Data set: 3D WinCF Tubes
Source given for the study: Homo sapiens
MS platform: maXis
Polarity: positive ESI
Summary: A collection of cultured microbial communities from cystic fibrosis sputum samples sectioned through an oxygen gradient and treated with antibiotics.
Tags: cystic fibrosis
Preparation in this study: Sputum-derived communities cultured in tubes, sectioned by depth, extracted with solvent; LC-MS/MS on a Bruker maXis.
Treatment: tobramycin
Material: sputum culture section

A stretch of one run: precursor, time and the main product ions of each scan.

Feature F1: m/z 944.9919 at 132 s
<peaks>
185.040|0.51
219.090|0.47
295.051|0.40
376.759|0.45
618.710|0.39
690.757|0.40
702.077|0.51
759.758|0.41
773.678|0.44
792.776|0.53
820.307|0.47
867.083|0.55
926.737|0.40
944.989|1.00
</peaks>

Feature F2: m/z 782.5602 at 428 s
<peaks>
112.874|0.11
124.996|0.08
135.005|0.14
138.041|0.09
146.990|0.09
184.074|1.00
261.049|0.08
425.990|0.09
446.323|0.09
468.961|0.10
485.829|0.10
530.998|0.10
599.496|0.15
721.484|0.10
</peaks>

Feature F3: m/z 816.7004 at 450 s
<peaks>
92.060|0.10
124.998|0.11
135.000|0.11
173.064|0.11
184.073|1.00
186.080|0.15
276.293|0.12
305.248|0.11
352.891|0.11
456.030|0.10
574.476|0.11
617.608|0.10
673.615|0.14
676.914|0.10
</peaks>

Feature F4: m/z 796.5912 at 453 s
<peaks>
99.108|0.13
139.831|0.13
151.148|0.14
153.038|0.12
184.073|1.00
185.079|0.14
192.046|0.13
203.175|0.13
262.924|0.13
374.913|0.12
518.345|0.13
607.547|0.16
640.868|0.15
794.623|0.17
</peaks>

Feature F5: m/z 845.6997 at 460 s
<peaks>
105.010|0.09
126.060|0.12
146.978|0.08
184.073|1.00
185.102|0.10
209.043|0.08
263.231|0.08
283.027|0.08
353.037|0.08
581.535|0.08
661.618|0.14
662.615|0.09
684.933|0.08
802.561|0.09
</peaks>

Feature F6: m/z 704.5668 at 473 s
<peaks>
87.098|0.09
112.080|0.10
140.071|0.10
184.072|1.00
254.827|0.10
265.249|0.09
340.295|0.18
342.193|0.10
364.254|0.10
561.520|0.09
563.533|0.12
571.303|0.10
598.585|0.10
605.549|0.09
</peaks>

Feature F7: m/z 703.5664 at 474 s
<peaks>
104.112|0.10
125.002|0.08
140.130|0.09
147.152|0.09
177.120|0.09
184.073|1.00
185.077|0.08
185.164|0.08
278.279|0.09
362.921|0.08
389.234|0.09
421.241|0.10
561.520|0.13
563.534|0.10
</peaks>

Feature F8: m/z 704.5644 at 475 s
<peaks>
81.069|0.10
110.062|0.13
111.084|0.13
164.032|0.11
184.073|1.00
279.281|0.12
306.263|0.11
339.295|0.11
355.004|0.11
388.979|0.11
491.106|0.12
563.531|0.14
564.543|0.13
605.543|0.13
</peaks>

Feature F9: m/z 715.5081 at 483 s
<peaks>
121.104|0.15
123.114|0.13
124.998|0.16
184.073|0.39
185.072|0.14
198.225|0.12
308.300|0.20
339.287|0.26
355.158|0.12
393.249|0.13
573.487|0.23
574.489|0.13
577.520|1.00
578.516|0.13
</peaks>

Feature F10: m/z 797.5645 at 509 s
<peaks>
81.069|0.11
146.978|0.08
184.073|1.00
614.483|0.10
654.578|0.11
657.578|0.09
659.590|0.11
736.471|0.09
737.477|0.09
737.521|0.08
738.488|0.09
740.489|0.12
782.555|0.10
795.624|0.10
</peaks>

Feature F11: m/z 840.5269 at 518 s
<peaks>
82.930|0.14
84.043|0.13
108.046|0.11
143.979|0.11
184.022|0.11
184.072|1.00
185.078|0.15
577.524|0.24
578.516|0.14
579.531|0.19
599.514|0.16
723.481|0.12
780.552|0.14
782.567|0.32
</peaks>

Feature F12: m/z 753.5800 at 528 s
<peaks>
86.093|0.12
98.984|0.11
125.134|0.11
146.978|0.27
159.118|0.12
184.073|1.00
242.249|0.12
339.283|0.25
552.508|0.12
573.484|0.11
574.485|0.14
613.548|0.13
694.519|0.25
697.478|0.31
</peaks>
